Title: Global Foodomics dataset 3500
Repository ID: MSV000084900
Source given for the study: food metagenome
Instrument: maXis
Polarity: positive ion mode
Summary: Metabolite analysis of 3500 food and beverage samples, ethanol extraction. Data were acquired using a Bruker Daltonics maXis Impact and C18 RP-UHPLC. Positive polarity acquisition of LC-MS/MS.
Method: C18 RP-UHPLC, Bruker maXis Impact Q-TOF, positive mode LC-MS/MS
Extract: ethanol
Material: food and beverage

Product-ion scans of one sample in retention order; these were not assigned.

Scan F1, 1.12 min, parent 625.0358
- BIG PEAKS (> 33 %): 622.029
- MID-SIZE PEAKS (8–33 %): 540.006, 623.032
- SMALL PEAKS (≤ 8 %): 393.971, 455.987, 475.994, 477.990, 558.016

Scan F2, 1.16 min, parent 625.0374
- BIG PEAKS (> 33 %): 622.029
- MID-SIZE PEAKS (8–33 %): 540.006, 623.032
- SMALL PEAKS (≤ 8 %): 393.971, 455.988, 475.994, 477.989, 558.016

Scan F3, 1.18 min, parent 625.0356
- BIG PEAKS (> 33 %): 622.029
- MID-SIZE PEAKS (8–33 %): 540.007, 623.032
- SMALL PEAKS (≤ 8 %): 393.971, 455.988, 475.994, 477.990, 558.016

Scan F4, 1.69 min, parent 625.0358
- BIG PEAKS (> 33 %): 622.029
- MID-SIZE PEAKS (8–33 %): 540.006, 623.032
- SMALL PEAKS (≤ 8 %): 393.972, 475.994, 477.990, 558.018

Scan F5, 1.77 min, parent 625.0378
- BIG PEAKS (> 33 %): 622.029
- MID-SIZE PEAKS (8–33 %): 540.007, 623.032
- SMALL PEAKS (≤ 8 %): 393.971, 475.994, 477.991, 558.017

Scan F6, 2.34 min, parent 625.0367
- BIG PEAKS (> 33 %): 622.029
- MID-SIZE PEAKS (8–33 %): 540.005, 623.031
- SMALL PEAKS (≤ 8 %): 393.972, 455.988, 475.995, 477.990, 558.016

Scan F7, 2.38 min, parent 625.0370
- BIG PEAKS (> 33 %): 622.029
- MID-SIZE PEAKS (8–33 %): 540.006, 623.031
- SMALL PEAKS (≤ 8 %): 393.972, 455.988, 475.994, 477.990, 558.017

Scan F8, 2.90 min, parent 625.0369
- BIG PEAKS (> 33 %): 622.029
- MID-SIZE PEAKS (8–33 %): 540.006, 623.033
- SMALL PEAKS (≤ 8 %): 393.971, 455.988, 475.994, 477.990, 558.017

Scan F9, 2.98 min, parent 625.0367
- BIG PEAKS (> 33 %): 622.029
- MID-SIZE PEAKS (8–33 %): 540.005, 623.033
- SMALL PEAKS (≤ 8 %): 393.971, 455.986, 475.994, 477.989, 558.017

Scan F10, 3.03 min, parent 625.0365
- BIG PEAKS (> 33 %): 622.029
- MID-SIZE PEAKS (8–33 %): 540.006, 623.031
- SMALL PEAKS (≤ 8 %): 393.971, 455.988, 475.995, 477.990, 558.018

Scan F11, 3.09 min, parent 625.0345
- BIG PEAKS (> 33 %): 622.028
- MID-SIZE PEAKS (8–33 %): 540.006, 623.032
- SMALL PEAKS (≤ 8 %): 393.971, 455.988, 475.995, 477.990, 558.017

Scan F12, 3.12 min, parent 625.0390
- BIG PEAKS (> 33 %): 622.029
- MID-SIZE PEAKS (8–33 %): 540.006, 623.032
- SMALL PEAKS (≤ 8 %): 393.971, 455.988, 475.994, 477.990, 558.017

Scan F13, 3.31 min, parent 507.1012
- BIG PEAKS (> 33 %): 173.011, 191.024, 219.017, 237.028, 273.029, 291.039, 309.050, 363.060
- MID-SIZE PEAKS (8–33 %): 128.986, 201.007, 209.032, 217.038, 235.049, 245.033, 255.037, 263.045, 345.048, 364.063, 435.081
- SMALL PEAKS (≤ 8 %): 145.015, 146.997, 246.031, 274.033, 281.054, 292.043, 346.050, 381.072, 436.083

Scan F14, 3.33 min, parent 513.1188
- BIG PEAKS (> 33 %): 207.024, 279.045
- MID-SIZE PEAKS (8–33 %): 135.003, 179.029, 205.028
- SMALL PEAKS (≤ 8 %): 197.040, 208.027, 223.038, 225.034, 249.054, 280.049

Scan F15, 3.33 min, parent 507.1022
- BIG PEAKS (> 33 %): 173.012, 191.022, 219.017, 237.028, 245.034, 263.044, 273.028, 291.039, 309.049, 363.060
- MID-SIZE PEAKS (8–33 %): 128.986, 146.997, 201.006, 209.034, 217.039, 235.050, 255.040, 281.055, 292.043, 310.054, 345.050, 364.062, 435.080
- SMALL PEAKS (≤ 8 %): 100.991, 274.030, 346.051, 381.071, 453.090

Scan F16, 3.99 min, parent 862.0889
- BIG PEAKS (> 33 %): 241.068
- MID-SIZE PEAKS (8–33 %): 181.046, 644.010
- SMALL PEAKS (≤ 8 %): 239.087, 242.071, 645.009

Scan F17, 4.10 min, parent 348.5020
- BIG PEAKS (> 33 %): 135.001, 207.024
- MID-SIZE PEAKS (8–33 %): 179.029, 208.032, 279.047
- SMALL PEAKS (≤ 8 %): 175.971, 191.025, 219.010

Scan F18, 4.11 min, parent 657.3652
- BIG PEAKS (> 33 %): 279.046, 351.067, 657.363
- MID-SIZE PEAKS (8–33 %): 207.024, 280.051, 352.068
- SMALL PEAKS (≤ 8 %): 135.001, 344.178, 349.037, 349.067, 350.077, 421.095, 493.111

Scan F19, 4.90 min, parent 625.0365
- BIG PEAKS (> 33 %): 622.029
- MID-SIZE PEAKS (8–33 %): 540.007, 623.032
- SMALL PEAKS (≤ 8 %): 393.971, 475.994, 477.988, 558.017

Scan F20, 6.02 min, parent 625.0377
- BIG PEAKS (> 33 %): 622.029
- MID-SIZE PEAKS (8–33 %): 540.006, 623.031
- SMALL PEAKS (≤ 8 %): 393.971, 455.988, 475.993, 477.990, 558.017

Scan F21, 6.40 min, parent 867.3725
- BIG PEAKS (> 33 %): 453.168
- MID-SIZE PEAKS (8–33 %): 454.171, 455.169
- SMALL PEAKS (≤ 8 %): 437.197, 456.169

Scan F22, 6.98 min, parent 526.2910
- BIG PEAKS (> 33 %): 339.290
- MID-SIZE PEAKS (8–33 %): 121.100, 340.292, 356.297, 387.290
- SMALL PEAKS (≤ 8 %): 79.056, 93.069, 95.085, 97.101, 135.116, 153.128, 161.133, 173.018, 247.241, 265.252, 341.291, 352.285, 353.287, 388.297, 526.294

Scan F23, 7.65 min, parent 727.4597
- BIG PEAKS (> 33 %): 727.461
- SMALL PEAKS (≤ 8 %): 184.073, 339.218, 411.266, 478.327, 641.362, 725.575

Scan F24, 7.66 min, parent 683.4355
- BIG PEAKS (> 33 %): 683.434
- SMALL PEAKS (≤ 8 %): 125.027, 184.072, 223.096, 267.164, 285.173, 303.185, 339.209, 341.199, 348.191, 364.200, 378.174, 379.178, 385.177, 487.280, 546.353, 551.395, 569.405, 597.326

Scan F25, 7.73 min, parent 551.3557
- BIG PEAKS (> 33 %): 551.356
- SMALL PEAKS (≤ 8 %): 184.075, 271.149, 337.202, 339.223, 478.324

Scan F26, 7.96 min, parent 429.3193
- BIG PEAKS (> 33 %): 429.322
- MID-SIZE PEAKS (8–33 %): 311.292
- SMALL PEAKS (≤ 8 %): 311.190, 312.296, 427.364

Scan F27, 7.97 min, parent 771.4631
- BIG PEAKS (> 33 %): 771.462
- SMALL PEAKS (≤ 8 %): 184.075, 293.179, 769.168

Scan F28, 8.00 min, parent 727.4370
- BIG PEAKS (> 33 %): 727.437
- MID-SIZE PEAKS (8–33 %): 184.073
- SMALL PEAKS (≤ 8 %): 185.074, 489.350, 690.468, 691.467

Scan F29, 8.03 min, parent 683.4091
- BIG PEAKS (> 33 %): 683.412
- SMALL PEAKS (≤ 8 %): 109.020, 184.072, 197.076, 295.115, 351.249, 353.230, 616.399, 647.437, 647.500, 680.452

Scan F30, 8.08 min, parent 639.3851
- BIG PEAKS (> 33 %): 639.385
- SMALL PEAKS (≤ 8 %): 184.072, 197.078, 216.919, 283.263, 409.113, 410.113, 425.209, 551.337, 595.170, 603.408, 604.405, 621.152, 636.418
